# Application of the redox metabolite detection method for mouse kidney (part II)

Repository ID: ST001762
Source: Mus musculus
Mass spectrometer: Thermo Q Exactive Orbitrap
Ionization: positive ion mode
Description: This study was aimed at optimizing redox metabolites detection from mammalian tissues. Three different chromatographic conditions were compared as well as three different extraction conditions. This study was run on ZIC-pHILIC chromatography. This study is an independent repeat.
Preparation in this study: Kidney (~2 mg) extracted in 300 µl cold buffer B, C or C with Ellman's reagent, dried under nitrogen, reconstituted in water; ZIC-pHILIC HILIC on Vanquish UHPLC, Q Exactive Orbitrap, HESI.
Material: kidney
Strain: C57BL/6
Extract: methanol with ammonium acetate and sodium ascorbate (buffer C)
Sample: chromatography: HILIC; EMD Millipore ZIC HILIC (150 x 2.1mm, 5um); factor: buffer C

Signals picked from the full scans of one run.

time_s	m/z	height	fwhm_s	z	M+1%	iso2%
295	250.051	3.2e5	21	-	-	-
295	371.032	2.3e5	16	-	-	-
295	330.148	1.8e5	21	-	-	-
295	481.068	1.7e5	22	-	-	-
295	255.116	1.4e5	26	-	-	-
295	454.120	1.4e5	18	-	-	-
295	167.083	1.3e5	21	-	-	-
295	86.060	1.2e5	101	-	-	-
295	203.048	1.2e5	61	-	-	-
295	769.557	1.1e5	13	-	-	-
295	272.149	1.0e5	29	-	-	-
295	264.038	1.0e5	15	-	-	-
295	145.985	1.0e5	83	-	-	-
295	417.133	9.9e4	15	-	-	-
295	339.090	9.8e4	28	-	-	-
295	251.000	9.6e4	57	-	-	-
295	107.049	9.1e4	15	-	-	-
295	744.589	8.8e4	7	-	-	-
295	511.129	8.6e4	7	-	-	-
295	478.147	8.0e4	10	-	-	-
296	241.154	8.1e5	24	1	13	-
296	175.110	2.9e5	19	-	-	-
296	131.049	1.9e5	22	-	-	-
296	302.171	1.2e5	27	-	-	-
296	392.287	1.2e5	147	-	-	-
296	226.111	8.6e4	13	-	-	-
296	247.166	8.4e4	38	-	-	-
297	129.105	9.4e5	7	-	-	-
297	149.060	2.8e5	21	-	-	-
297	249.184	2.8e5	216	-	-	-
297	103.054	2.0e5	22	-	-	-
297	243.041	1.2e5	15	-	-	-
297	128.101	1.1e5	12	-	-	-
297	247.092	1.1e5	28	-	-	-
297	114.055	9.9e4	47	-	-	-
297	286.035	8.1e4	7	-	-	-
299	205.097	7.8e5	22	1	12	-
299	264.053	6.9e5	32	1	12	-
299	338.087	5.2e5	28	-	-	-
299	252.042	2.5e5	7	-	-	-
